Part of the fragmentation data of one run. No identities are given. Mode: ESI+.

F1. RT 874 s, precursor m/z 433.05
(183.0483,32)
(225.0943,40)
(243.1580,137)
(244.0992,254)
(245.1595,31)
(269.1111,46)
(270.0817,30)
(286.9317,86)
(288.0330,35)
(305.1256,31)
(345.0963,30)
(369.1020,135)
(371.0820,144)
(372.0777,46)
(373.1424,49)
(379.1498,50)
(386.2475,57)
(387.2729,138)
(388.2297,84)
(389.3364,99)
(390.2802,59)
(396.2519,124)
(397.1107,253)
(402.2021,50)
(405.1410,32)
(414.1896,387)
(415.1180,999)
(416.0630,81)

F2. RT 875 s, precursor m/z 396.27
(118.9980,17)
(159.0779,10)
(164.1395,19)
(173.1730,16)
(175.2159,10)
(219.1706,19)
(260.2856,99)
(278.2901,64)
(288.2403,92)
(289.2156,10)
(306.2488,373)
(324.1958,999)
(325.3303,14)
(331.9429,10)
(333.2002,11)
(350.2747,243)
(351.2378,31)
(352.1043,14)
(361.1203,13)
(378.1485,182)
(379.1808,66)
(396.2705,42)

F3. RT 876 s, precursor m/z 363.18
(178.9959,14)
(186.9820,13)
(225.1164,13)
(230.0518,18)
(247.1682,13)
(261.9940,15)
(269.1634,14)
(275.1548,13)
(285.1888,15)
(289.0277,17)
(299.1843,52)
(301.1671,19)
(303.1007,34)
(305.3604,15)
(309.1876,26)
(315.3084,19)
(316.1832,21)
(316.7766,24)
(317.2766,104)
(318.0527,32)
(319.1176,26)
(326.2373,19)
(327.0204,117)
(333.0327,18)
(335.0171,38)
(344.2096,164)
(345.0856,999)
(346.1115,87)

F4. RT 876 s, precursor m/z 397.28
(145.0396,31)
(220.1224,22)
(224.2639,20)
(260.3134,39)
(261.1589,75)
(278.1914,44)
(279.2349,81)
(288.3004,30)
(289.1920,81)
(297.2148,22)
(306.3679,219)
(307.2182,428)
(313.1838,20)
(319.2546,31)
(323.0916,25)
(324.2207,415)
(325.2502,999)
(333.0701,18)
(335.1836,21)
(337.1735,37)
(350.2716,109)
(351.2529,268)
(352.2484,46)
(361.2080,64)
(367.1476,18)
(369.3374,50)
(379.1284,664)
(380.1172,100)

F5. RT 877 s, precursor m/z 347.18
(205.1854,20)
(219.0717,23)
(222.9641,21)
(229.2713,28)
(231.1190,22)
(243.0791,17)
(247.1259,16)
(251.1625,22)
(255.2039,28)
(259.1502,23)
(267.1948,22)
(277.2939,24)
(283.0722,107)
(285.1101,32)
(287.1254,53)
(293.2359,19)
(301.1303,244)
(302.1019,24)
(302.9939,48)
(305.0452,27)
(311.2538,103)
(312.0767,16)
(315.1406,66)
(317.1400,47)
(319.1571,24)
(328.3599,114)
(329.1715,999)
(330.0910,68)

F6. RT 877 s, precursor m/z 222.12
(84.8781,25)
(88.0649,31)
(115.8567,23)
(129.9583,25)
(133.0297,18)
(137.1425,70)
(138.0994,84)
(147.9141,76)
(158.0639,25)
(160.1402,26)
(161.0842,30)
(162.1728,23)
(163.0431,42)
(164.0157,33)
(165.0913,106)
(165.9211,313)
(175.0397,27)
(176.0505,93)
(178.0041,49)
(180.0292,70)
(190.0417,62)
(191.2401,19)
(194.0492,73)
(202.0109,21)
(202.9753,28)
(204.0100,999)
(205.1474,37)
(207.2433,22)

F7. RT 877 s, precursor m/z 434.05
(244.0407,207)
(245.1543,284)
(270.0607,122)
(271.2222,49)
(288.1035,58)
(311.1453,40)
(352.3633,37)
(370.1441,56)
(371.0787,111)
(372.1179,67)
(373.1974,62)
(380.1319,37)
(387.2301,97)
(388.1365,253)
(389.2043,222)
(390.1823,116)
(397.1353,89)
(398.0555,275)
(399.1208,106)
(401.1570,67)
(402.1154,42)
(403.1622,82)
(404.0478,67)
(405.2553,39)
(406.2108,76)
(415.1391,999)
(416.1038,804)
(417.1053,150)

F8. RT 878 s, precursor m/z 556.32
(182.1142,78)
(240.0598,170)
(254.3120,80)
(324.1773,68)
(338.1790,109)
(366.4463,138)
(380.4424,140)
(382.4391,142)
(396.4748,118)
(397.2912,81)
(424.1990,234)
(425.1328,74)
(454.1918,121)
(469.3235,85)
(474.0428,85)
(482.3586,69)
(508.3577,119)
(510.1023,99)
(512.0037,186)
(514.1420,79)
(520.1350,277)
(521.3831,102)
(526.3735,525)
(527.3864,217)
(537.8373,828)
(538.3840,999)
(539.2186,600)
(547.7016,88)

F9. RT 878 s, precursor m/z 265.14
(135.1763,23)
(149.1004,18)
(151.0511,16)
(165.0672,14)
(177.0671,48)
(178.9841,24)
(187.1689,32)
(189.2342,34)
(191.0228,45)
(192.9124,16)
(195.1671,16)
(203.1105,34)
(205.0819,99)
(206.0668,14)
(207.1543,33)
(209.1372,51)
(216.9501,16)
(219.0459,162)
(220.0990,32)
(221.0919,72)
(223.1588,70)
(229.0672,94)
(233.0070,32)
(235.0936,62)
(237.0838,132)
(247.0585,999)
(247.9976,60)
(250.1147,13)

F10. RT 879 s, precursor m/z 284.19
(136.9234,21)
(162.1131,23)
(179.1137,27)
(182.0766,16)
(188.1493,15)
(196.2397,47)
(200.0492,16)
(208.1773,27)
(212.0200,32)
(213.9478,21)
(224.2013,36)
(225.0546,41)
(226.1492,32)
(228.1686,69)
(238.1664,123)
(239.0788,351)
(239.9368,54)
(241.1456,32)
(242.0133,71)
(244.1684,52)
(248.1825,22)
(249.1911,26)
(256.0667,51)
(257.2450,15)
(265.0747,62)
(266.0857,999)
(267.0263,800)
(269.0153,24)

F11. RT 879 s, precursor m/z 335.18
(147.1314,21)
(163.0202,17)
(167.1241,17)
(184.9933,15)
(189.1177,18)
(215.0822,16)
(219.0854,19)
(243.1311,49)
(245.2095,13)
(253.2211,35)
(257.1335,19)
(261.0912,18)
(271.0696,63)
(273.1790,45)
(275.0481,56)
(277.1071,19)
(289.0442,168)
(291.1261,79)
(293.1811,14)
(299.1127,190)
(299.9980,21)
(303.0398,45)
(304.9532,19)
(307.1935,61)
(315.2100,18)
(316.1245,23)
(317.0782,999)
(318.0815,28)

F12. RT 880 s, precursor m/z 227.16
(85.9214,20)
(90.9459,12)
(94.9433,23)
(99.9400,12)
(129.1743,25)
(145.0617,15)
(153.0989,16)
(155.9881,24)
(158.9770,36)
(163.0556,18)
(165.0371,17)
(167.0360,101)
(168.1576,99)
(169.0954,30)
(171.0995,71)
(180.9663,145)
(183.1220,62)
(185.0488,80)
(191.0654,53)
(192.1564,17)
(194.9781,28)
(197.1911,32)
(199.2158,222)
(200.1651,16)
(209.0427,999)
(209.9435,59)
(212.0947,26)
(213.2224,21)

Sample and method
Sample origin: Ircinia campana
MS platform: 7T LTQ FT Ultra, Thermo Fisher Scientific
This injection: treatment: inhalant reef water; material: seawater dissolved organic matter extract; method: reverse phase LC, positive ESI, FT-ICR; setting: near-shore hard bottom reef
Project: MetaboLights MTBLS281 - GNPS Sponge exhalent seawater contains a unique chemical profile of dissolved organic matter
